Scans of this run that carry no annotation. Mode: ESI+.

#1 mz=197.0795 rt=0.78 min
105.0313 = 16 / 117.9284 = 7 / 119.0192 = 9 / 139.0372 = 6 / 142.8970 = 3 / 151.0736 = 8 / 165.0479 = 11 / 169.0402 = 7 / 171.0340 = 8 / 178.9985 = 16 / 179.1087 = 6 / 181.0446 = 11 / 197.0781 = 100

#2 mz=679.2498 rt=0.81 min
337.1053 = 56 / 338.1062 = 7 / 365.0452 = 4 / 365.1347 = 100 / 366.1353 = 30

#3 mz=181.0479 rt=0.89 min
134.0895 = 69 / 159.9794 = 100 / 169.9687 = 80

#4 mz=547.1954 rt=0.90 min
233.0740 = 13 / 337.1065 = 100 / 338.1040 = 18

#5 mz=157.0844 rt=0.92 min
77.9810 = 6 / 97.9964 = 2 / 99.0455 = 7 / 111.0705 = 10 / 137.0260 = 8 / 143.0024 = 8 / 157.0829 = 100

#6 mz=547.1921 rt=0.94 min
233.0036 = 3 / 233.0762 = 24 / 234.0538 = 4 / 234.0658 = 4 / 283.9732 = 4 / 337.0482 = 14 / 337.1034 = 100 / 338.1096 = 19

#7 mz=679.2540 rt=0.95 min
337.1038 = 69 / 338.1051 = 11 / 339.0957 = 4 / 365.1352 = 100 / 366.0779 = 4 / 366.1412 = 23 / 367.1303 = 5

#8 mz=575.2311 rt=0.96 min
176.9326 = 6 / 200.9797 = 5 / 232.9348 = 5 / 233.0769 = 9 / 259.0980 = 3 / 261.0809 = 12 / 261.1147 = 32 / 262.1014 = 10 / 264.0500 = 3 / 274.1708 = 3 / 275.0741 = 4 / 285.0407 = 4 / 311.0346 = 5 / 317.0795 = 4 / 337.0340 = 9 / 337.1022 = 99 / 338.0417 = 4 / 338.0784 = 8 / 338.1106 = 23 / 339.1002 = 5 / 365.0362 = 4 / 365.1379 = 100 / 366.1210 = 24 / 377.1149 = 4 / 391.1022 = 5 / 399.0871 = 4 / 429.9500 = 4 / 470.0739 = 6

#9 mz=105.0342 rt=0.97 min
104.9963 = 14 / 105.0333 = 100 / 105.3164 = 3

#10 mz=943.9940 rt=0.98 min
281.2633 = 2 / 291.0604 = 7 / 350.9140 = 3 / 394.8686 = 7 / 431.9468 = 4 / 435.0726 = 4 / 436.9654 = 3 / 566.9536 = 8 / 577.1938 = 4 / 589.1796 = 4 / 615.0818 = 5 / 677.9885 = 4 / 689.0656 = 3 / 749.0063 = 4 / 768.6699 = 4 / 769.9622 = 4 / 802.8940 = 10 / 811.0237 = 5 / 943.9954 = 100

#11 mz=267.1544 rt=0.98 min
135.0701 = 17 / 164.0326 = 21 / 242.9807 = 14 / 249.1471 = 22 / 267.1537 = 100

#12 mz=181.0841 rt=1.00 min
85.1080 = 26 / 97.0709 = 3 / 99.9688 = 22 / 105.0341 = 26 / 137.0259 = 17 / 137.0590 = 12 / 137.0859 = 15 / 177.9799 = 19 / 181.0837 = 100

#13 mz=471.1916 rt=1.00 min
157.0708 = 4 / 233.0161 = 7 / 233.0505 = 4 / 233.0786 = 5 / 234.0833 = 3 / 261.1124 = 30 / 262.1020 = 4 / 283.0292 = 3 / 336.9825 = 3 / 337.1041 = 100 / 338.0367 = 3 / 338.1016 = 28 / 339.0938 = 6 / 361.1613 = 3 / 365.1401 = 3

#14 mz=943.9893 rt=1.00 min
233.0685 = 7 / 339.1047 = 8 / 347.9794 = 9 / 399.9099 = 3 / 405.8436 = 8 / 511.0802 = 8 / 514.9866 = 5 / 527.2335 = 6 / 536.9347 = 7 / 546.7004 = 9 / 657.9061 = 6 / 663.3533 = 10 / 673.1721 = 6 / 679.0084 = 10 / 729.8859 = 6 / 753.1621 = 6 / 928.5226 = 4 / 941.0308 = 8 / 943.9936 = 100

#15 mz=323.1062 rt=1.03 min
160.9923 = 50 / 187.0621 = 69 / 242.0067 = 94 / 259.1174 = 91 / 263.0448 = 74 / 302.1117 = 31 / 319.0259 = 49 / 321.1792 = 100 / 321.2356 = 68

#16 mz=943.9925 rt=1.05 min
323.1047 = 8 / 339.1700 = 7 / 339.2246 = 7 / 360.0447 = 6 / 379.9461 = 12 / 391.9650 = 5 / 391.9991 = 6 / 462.8777 = 8 / 485.6595 = 7 / 507.9575 = 6 / 537.0116 = 9 / 543.9700 = 7 / 568.9939 = 14 / 574.7722 = 6 / 642.8401 = 9 / 664.3577 = 7 / 829.9251 = 7 / 833.7613 = 6 / 844.3656 = 5 / 864.3944 = 8 / 901.9804 = 15 / 943.9883 = 100

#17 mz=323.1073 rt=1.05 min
106.0391 = 14 / 195.1793 = 16 / 215.0211 = 9 / 227.1961 = 8 / 234.0444 = 11 / 240.0655 = 12 / 247.0276 = 9 / 255.0600 = 12 / 262.0645 = 4 / 262.7469 = 5 / 262.9855 = 3 / 263.9527 = 4 / 283.2685 = 12 / 313.0898 = 10 / 323.1048 = 100

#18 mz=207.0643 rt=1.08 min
105.0382 = 18 / 106.0447 = 23 / 145.0949 = 8 / 160.9903 = 26 / 166.0596 = 18 / 207.0671 = 100

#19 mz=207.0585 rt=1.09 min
105.0280 = 12 / 164.0831 = 9 / 177.0592 = 10 / 181.0899 = 10 / 205.0050 = 20 / 207.0622 = 100

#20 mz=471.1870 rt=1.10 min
149.0612 = 8 / 163.0808 = 20 / 190.0444 = 16 / 225.1077 = 13 / 233.0723 = 7 / 259.0971 = 12 / 261.1006 = 100 / 262.0832 = 21 / 265.1036 = 10 / 283.0276 = 13 / 283.0676 = 3 / 295.1106 = 8 / 298.0211 = 10 / 300.1276 = 11 / 302.1253 = 15 / 303.0529 = 14 / 311.2023 = 13 / 335.2120 = 13 / 337.0063 = 11 / 337.0615 = 16 / 337.1038 = 81 / 337.1613 = 8 / 338.0464 = 10 / 338.1110 = 29 / 356.1836 = 14 / 363.0771 = 11 / 409.2411 = 11 / 410.1560 = 8

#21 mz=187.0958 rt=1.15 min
91.9507 = 11 / 122.0949 = 21 / 126.0917 = 13 / 135.0867 = 6 / 140.0818 = 15 / 141.0511 = 10 / 163.9375 = 14 / 169.0706 = 12 / 169.0902 = 16 / 171.0809 = 5 / 171.1042 = 26 / 181.9474 = 15 / 187.0932 = 100

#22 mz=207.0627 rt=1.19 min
105.0349 = 57 / 113.0920 = 19 / 121.0314 = 24 / 122.1030 = 19 / 159.0388 = 17 / 171.0618 = 24 / 177.0506 = 20 / 189.1131 = 22 / 190.1337 = 13 / 207.0661 = 100

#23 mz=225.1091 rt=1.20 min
90.1161 = 74 / 95.0859 = 56 / 99.0790 = 85 / 125.0536 = 100 / 153.1270 = 59 / 179.0091 = 35 / 179.0694 = 66 / 199.1562 = 54 / 206.0700 = 65 / 207.0544 = 76 / 218.9597 = 79 / 219.0208 = 94

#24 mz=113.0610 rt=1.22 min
95.0490 = 18 / 101.9729 = 5 / 113.0612 = 100

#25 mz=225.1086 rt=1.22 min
163.0769 = 68 / 167.0635 = 45 / 191.9901 = 100

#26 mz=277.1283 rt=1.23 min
107.0907 = 19 / 109.0572 = 27 / 177.0340 = 9 / 230.9569 = 17 / 234.1177 = 22 / 237.0717 = 28 / 259.0604 = 20 / 259.1053 = 24 / 277.1260 = 100

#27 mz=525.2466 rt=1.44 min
145.0989 = 4 / 167.0324 = 6 / 229.0798 = 7 / 233.0663 = 6 / 247.0686 = 4 / 249.0877 = 6 / 253.0247 = 7 / 256.9414 = 8 / 261.1029 = 4 / 262.1142 = 4 / 279.0435 = 4 / 309.1627 = 6 / 311.2155 = 7 / 329.1624 = 4 / 337.0712 = 19 / 337.1054 = 28 / 351.1118 = 6 / 363.2088 = 7 / 365.1324 = 100 / 365.1916 = 8 / 366.1435 = 18 / 403.0776 = 4 / 508.1949 = 5

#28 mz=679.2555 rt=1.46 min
337.1038 = 46 / 338.0701 = 5 / 338.1098 = 16 / 365.0488 = 4 / 365.1350 = 100 / 366.1342 = 19 / 367.1363 = 4

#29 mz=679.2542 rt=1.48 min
337.1035 = 60 / 338.1026 = 9 / 365.0674 = 7 / 365.1357 = 100 / 366.1397 = 24 / 367.1423 = 6

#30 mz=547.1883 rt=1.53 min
233.0801 = 11 / 337.0282 = 5 / 337.1049 = 100 / 338.1059 = 20 / 339.1207 = 3

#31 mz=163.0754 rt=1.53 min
105.0015 = 14 / 105.0379 = 56 / 120.3925 = 4 / 163.0722 = 100

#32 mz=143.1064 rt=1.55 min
91.0803 = 30 / 96.0853 = 25 / 97.0606 = 36 / 125.0992 = 100 / 126.0769 = 26 / 126.0989 = 40

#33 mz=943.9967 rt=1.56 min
169.9838 = 8 / 255.7658 = 4 / 321.2357 = 8 / 364.9730 = 4 / 371.0435 = 9 / 537.7172 = 9 / 566.9388 = 12 / 621.0988 = 7 / 641.0732 = 12 / 677.9443 = 4 / 685.9275 = 7 / 705.1690 = 6 / 754.2486 = 3 / 779.0814 = 10 / 789.9938 = 8 / 806.4521 = 5 / 856.9836 = 7 / 943.9926 = 100

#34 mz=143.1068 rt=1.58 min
97.1048 = 20 / 98.0670 = 16 / 143.1047 = 100

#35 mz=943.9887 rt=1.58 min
211.0629 = 7 / 250.1512 = 2 / 253.0264 = 2 / 383.1385 = 2 / 415.0693 = 6 / 437.0840 = 5 / 517.0453 = 5 / 525.1884 = 4 / 559.0790 = 3 / 560.9345 = 4 / 621.9175 = 4 / 631.2642 = 6 / 635.9922 = 5 / 663.3498 = 4 / 675.3314 = 4 / 715.9763 = 5 / 731.0599 = 5 / 779.7597 = 3 / 900.9705 = 4 / 921.1414 = 2 / 937.5418 = 1 / 940.9780 = 4 / 941.9335 = 5 / 943.9897 = 100

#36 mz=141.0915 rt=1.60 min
95.0835 = 19 / 97.0676 = 53 / 97.9670 = 4 / 98.9796 = 11 / 113.0932 = 18 / 113.9672 = 10 / 123.0833 = 20 / 128.9845 = 2 / 141.0935 = 100

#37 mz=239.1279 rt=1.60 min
84.0826 = 16 / 117.0918 = 15 / 124.0480 = 11 / 163.0741 = 100 / 164.0628 = 15 / 165.0868 = 5 / 214.9959 = 7 / 215.9011 = 5 / 222.9436 = 11 / 223.1040 = 9

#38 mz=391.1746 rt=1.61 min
123.0360 = 3 / 149.0284 = 4 / 161.0519 = 5 / 165.0557 = 4 / 181.0536 = 5 / 181.0746 = 13 / 232.9293 = 7 / 233.0130 = 8 / 233.0794 = 100 / 234.0791 = 12 / 235.0601 = 3 / 245.0941 = 4 / 264.0539 = 5 / 265.0764 = 5 / 302.1272 = 5 / 312.0746 = 5 / 328.0315 = 5 / 361.2067 = 6

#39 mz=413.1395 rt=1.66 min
204.0784 = 11 / 225.1077 = 10 / 227.1133 = 11 / 237.0818 = 15 / 239.0028 = 5 / 247.0984 = 14 / 251.0862 = 7 / 253.1558 = 14 / 254.0600 = 13 / 255.0911 = 12 / 255.1209 = 21 / 261.9996 = 16 / 273.0670 = 14 / 335.0879 = 18 / 346.2367 = 10 / 382.1078 = 10 / 384.2775 = 11 / 385.4590 = 5 / 413.1422 = 100

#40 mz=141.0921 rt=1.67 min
97.0673 = 41 / 113.0920 = 31 / 113.9666 = 26 / 123.0666 = 14 / 141.0938 = 100

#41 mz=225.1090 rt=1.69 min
85.0675 = 55 / 95.0123 = 57 / 105.0384 = 85 / 133.0283 = 53 / 133.1081 = 53 / 145.0654 = 60 / 165.0527 = 46 / 165.0881 = 84 / 181.0590 = 83 / 202.9620 = 70 / 206.9622 = 47 / 207.1008 = 77 / 208.1046 = 100 / 209.0377 = 34 / 209.0703 = 65 / 213.0404 = 46

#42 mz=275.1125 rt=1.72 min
197.1336 = 100 / 217.1072 = 31 / 253.1282 = 89 / 258.1455 = 92 / 259.1335 = 54 / 265.0686 = 75

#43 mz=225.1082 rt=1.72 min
95.0531 = 15 / 122.0204 = 5 / 140.0390 = 15 / 150.0592 = 13 / 167.0247 = 13 / 179.0641 = 15 / 185.0618 = 14 / 197.0612 = 15 / 209.1508 = 9 / 225.1120 = 100

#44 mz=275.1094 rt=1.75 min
127.0405 = 11 / 141.0892 = 8 / 145.0128 = 12 / 166.0040 = 7 / 213.0798 = 5 / 215.0000 = 8 / 215.0465 = 6 / 219.0617 = 2 / 229.0382 = 5 / 241.0519 = 9 / 241.1805 = 8 / 251.1219 = 3 / 258.1391 = 7 / 259.0706 = 3 / 259.1057 = 6 / 265.9905 = 6 / 268.9204 = 6 / 275.1079 = 100

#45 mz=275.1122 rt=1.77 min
124.8291 = 4 / 205.0702 = 13 / 219.0365 = 10 / 233.0085 = 11 / 237.0365 = 8 / 239.0791 = 5 / 241.1447 = 17 / 247.0946 = 7 / 250.9340 = 9 / 259.1040 = 19 / 275.1112 = 100

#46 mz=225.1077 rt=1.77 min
127.1135 = 8 / 164.9620 = 16 / 179.0991 = 15 / 195.0512 = 15 / 204.9903 = 18 / 207.1353 = 13 / 213.9790 = 16 / 225.1085 = 100

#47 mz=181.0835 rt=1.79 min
95.0858 = 11 / 105.0281 = 8 / 109.0691 = 9 / 121.0728 = 13 / 122.0527 = 15 / 123.0824 = 11 / 159.9781 = 7 / 175.9837 = 9 / 177.9856 = 7 / 181.0838 = 100

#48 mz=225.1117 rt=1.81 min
151.1155 = 100 / 183.0602 = 20 / 193.0522 = 91 / 207.0991 = 59 / 208.1511 = 75 / 217.0873 = 83

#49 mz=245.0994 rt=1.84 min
99.0350 = 22 / 145.0854 = 22 / 152.0748 = 23 / 154.0848 = 13 / 156.0482 = 11 / 156.0729 = 13 / 199.0558 = 20 / 205.0376 = 23 / 209.1142 = 21 / 227.1258 = 19 / 228.0844 = 14 / 245.0966 = 100

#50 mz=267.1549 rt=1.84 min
95.0858 = 17 / 138.1354 = 23 / 197.0094 = 17 / 223.1754 = 22 / 225.0826 = 10 / 231.0427 = 22 / 243.0547 = 26 / 249.1565 = 14 / 250.1448 = 11 / 261.0412 = 15 / 263.0574 = 9 / 265.0227 = 14 / 267.1567 = 100

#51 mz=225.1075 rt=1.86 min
140.9558 = 8 / 157.0287 = 9 / 180.0445 = 8 / 181.0959 = 8 / 207.0835 = 12 / 225.1087 = 100

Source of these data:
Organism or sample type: Homo sapiens
MS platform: maXis
Extract: 80% methanol
Treatment: decomposition of donor body outdoors
Clinical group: deceased
Material: skin swab
Method: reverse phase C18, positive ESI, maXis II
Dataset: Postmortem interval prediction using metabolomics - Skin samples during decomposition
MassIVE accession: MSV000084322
